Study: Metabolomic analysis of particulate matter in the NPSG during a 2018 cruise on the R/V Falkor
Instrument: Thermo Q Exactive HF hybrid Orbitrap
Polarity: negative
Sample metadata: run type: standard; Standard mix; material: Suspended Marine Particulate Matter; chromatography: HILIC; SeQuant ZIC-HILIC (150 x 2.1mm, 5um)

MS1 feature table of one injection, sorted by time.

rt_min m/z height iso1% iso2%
4.65 60.974 1.3e5 - -
4.65 212.834 1.3e5 - -
4.65 142.962 1.1e5 - -
4.65 245.139 7.2e4 - -
4.66 61.036 2.4e5 - -
4.66 227.201 1.4e5 - -
4.66 137.940 1.0e5 - -
4.66 77.968 9.8e4 - -
4.66 568.952 8.4e4 - -
4.68 61.027 2.7e5 - -
4.68 155.070 1.1e5 - -
4.68 338.909 1.0e5 - -
4.68 229.108 1.0e5 - -
4.69 196.866 1.1e5 - -
4.69 249.098 8.8e4 - -
4.71 187.097 1.7e5 - -
4.72 227.350 1.9e5 - -
4.72 154.087 1.1e5 - -
4.74 157.086 1.0e5 - -
4.74 301.129 8.3e4 - -
4.75 145.051 5.7e5 - -
4.75 80.964 3.3e5 - -
4.75 74.024 2.2e5 - -
4.75 80.916 1.9e5 - -
4.75 78.918 1.2e5 - -
4.75 136.076 1.1e5 - -
4.77 60.870 4.9e5 - -
4.77 229.144 1.2e5 - -
4.78 157.015 1.4e5 - -
4.80 215.074 8.2e4 - -
4.80 303.145 8.0e4 - -
4.81 82.029 5.4e5 - -
4.81 114.019 2.5e5 - -
4.81 108.019 1.7e5 - -
4.81 155.070 1.1e5 - -
4.81 113.034 1.1e5 - -
4.81 191.093 7.6e4 - -
4.83 92.024 6.2e5 - -
4.83 120.056 5.7e5 - -
4.83 105.045 5.4e5 - -
4.83 121.051 5.1e5 - -
4.83 171.067 4.9e5 - -
4.83 159.067 4.6e5 - -
4.83 148.051 4.6e5 - -
4.83 81.045 4.5e5 - -
4.83 133.051 4.3e5 - -
4.83 123.055 4.3e5 - -
4.83 136.051 4.2e5 - -
4.83 150.066 4.1e5 - -
4.83 122.035 3.9e5 - -
4.83 134.035 3.7e5 - -
4.83 118.040 3.6e5 - -
4.83 157.051 3.6e5 - -
4.83 130.040 3.3e5 - -
4.83 147.067 3.1e5 - -
4.83 107.024 3.0e5 - -
4.83 186.078 3.0e5 - -
4.83 124.051 2.9e5 - -
4.83 162.067 2.8e5 - -
4.83 66.009 2.6e5 - -
4.83 95.024 2.5e5 - -
4.83 146.071 2.4e5 - -
4.83 96.056 2.2e5 - -
4.83 93.008 2.0e5 - -
4.83 172.062 1.8e5 - -
4.83 134.071 1.7e5 - -
4.83 121.040 1.6e5 - -
4.83 152.038 1.3e5 - -
4.83 116.024 1.2e5 - -
4.83 187.062 1.1e5 - -
4.83 315.146 1.1e5 - -
4.83 216.089 1.1e5 - -
4.83 225.089 1.1e5 - -
4.83 229.108 9.8e4 - -
4.84 144.056 1.8e5 - -
4.86 60.974 1.3e5 - -
4.86 201.113 1.1e5 - -
4.86 348.870 9.8e4 - -
4.88 105.959 1.7e5 - -
4.88 263.114 8.9e4 - -
4.88 419.837 7.8e4 - -
4.89 61.017 4.3e5 - -
4.89 141.965 1.1e5 - -
4.89 347.172 1.1e5 - -
4.91 61.017 3.3e5 - -
4.91 73.028 2.6e5 - -
4.92 243.062 2.9e5 - -
4.92 158.007 1.2e5 - -
4.92 213.089 1.1e5 - -
4.92 101.034 1.0e5 - -
4.94 65.013 6.2e5 - -
4.94 163.062 4.0e5 - -
4.94 111.055 3.1e5 - -
4.94 110.035 3.0e5 - -
4.94 138.066 2.9e5 - -
4.94 173.082 2.1e5 - -
4.94 189.077 2.0e5 - -
4.94 99.019 2.0e5 - -
4.95 111.019 5.2e5 - -
4.95 219.175 4.4e5 - -
4.97 61.027 2.5e5 - -
4.97 102.055 9.0e4 - -
4.98 61.011 1.3e5 - -
4.98 307.140 8.5e4 - -
5.00 335.172 1.4e5 - -
5.00 273.099 8.4e4 - -
5.01 172.007 4.3e5 - -
5.01 235.119 1.7e5 - -
5.01 166.017 1.4e5 - -
5.01 375.203 9.6e4 - -
5.01 101.023 8.7e4 - -
5.03 338.910 1.4e5 - -
5.03 210.059 8.2e4 - -
5.04 92.024 4.7e5 - -
5.04 82.029 4.3e5 - -
5.04 96.056 1.5e5 - -
5.04 214.080 6.8e4 - -
5.06 60.979 1.5e5 - -
5.06 287.114 8.0e4 - -
5.07 60.974 1.2e5 - -
5.09 180.093 1.4e5 - -
5.09 227.129 8.4e4 - -
5.10 149.994 1.6e5 - -
5.12 85.998 9.8e4 - -
5.13 217.836 1.8e5 - -
5.13 146.965 1.2e5 - -
5.13 227.201 1.1e5 - -
5.15 215.837 4.4e5 - -
5.15 438.808 1.5e5 - -
5.15 229.108 9.4e4 - -
5.16 316.739 1.7e5 - -
5.18 145.051 6.1e5 - -
5.18 136.051 4.0e5 - -
5.18 171.067 3.2e5 - -
5.18 133.051 3.0e5 - -
5.18 99.019 2.6e5 - -
5.18 100.039 1.4e5 - -
5.18 144.056 1.3e5 - -
5.18 93.008 1.2e5 - -
5.18 166.957 1.2e5 - -
5.18 172.062 1.1e5 - -
5.20 227.348 1.8e5 - -
5.20 198.078 1.6e5 - -
5.20 121.040 1.0e5 - -
5.20 202.073 8.2e4 - -
5.23 61.036 1.9e5 - -
5.23 60.978 1.0e5 - -
5.23 190.974 7.7e4 - -
5.24 217.072 9.3e4 - -
5.24 214.832 8.3e4 - -
5.26 82.040 6.1e5 - -
5.26 82.029 4.7e5 - -
5.26 92.024 4.5e5 - -
5.26 65.997 3.9e5 - -
5.26 111.055 3.2e5 - -
5.26 157.051 2.8e5 - -
5.26 124.051 2.7e5 - -
5.26 61.009 1.7e5 - -
5.26 97.040 1.7e5 - -
5.26 137.035 1.6e5 - -
5.26 271.119 1.3e5 - -
5.27 65.013 5.9e5 - -
5.27 60.967 5.9e5 - -
5.27 61.017 4.7e5 - -
5.27 257.103 1.1e5 - -
5.27 201.113 1.1e5 - -
5.27 437.802 6.6e4 - -
5.29 151.039 8.4e4 - -
5.29 119.060 7.2e4 - -
5.30 213.073 1.0e5 - -
5.30 144.975 7.4e4 - -
5.32 60.974 1.8e5 - -
5.32 233.103 1.2e5 - -
5.33 82.029 5.3e5 - -
5.33 185.154 1.3e5 - -
5.35 77.968 1.3e5 - -
5.35 102.055 1.3e5 - -
5.35 348.870 1.1e5 - -
5.35 245.139 8.3e4 - -
5.36 60.870 5.2e5 - -
5.38 164.071 2.9e5 - -
5.38 391.198 1.1e5 - -
5.39 188.939 1.2e5 - -
5.39 117.091 8.7e4 - -
5.39 119.034 8.7e4 - -
5.41 136.076 1.1e5 - -
5.42 137.939 1.5e5 - -
5.44 103.039 9.1e4 - -
5.47 63.999 1.6e5 - -
5.47 315.145 8.4e4 - -
5.50 82.040 6.3e5 - -
5.50 60.967 5.0e5 - -
5.50 82.029 4.9e5 - -
5.50 150.066 4.3e5 - -
5.50 134.035 4.1e5 - -
5.50 123.055 3.9e5 - -
5.50 110.035 3.4e5 - -
5.50 108.056 2.1e5 - -
5.50 135.030 2.0e5 - -
5.50 146.071 1.7e5 - -
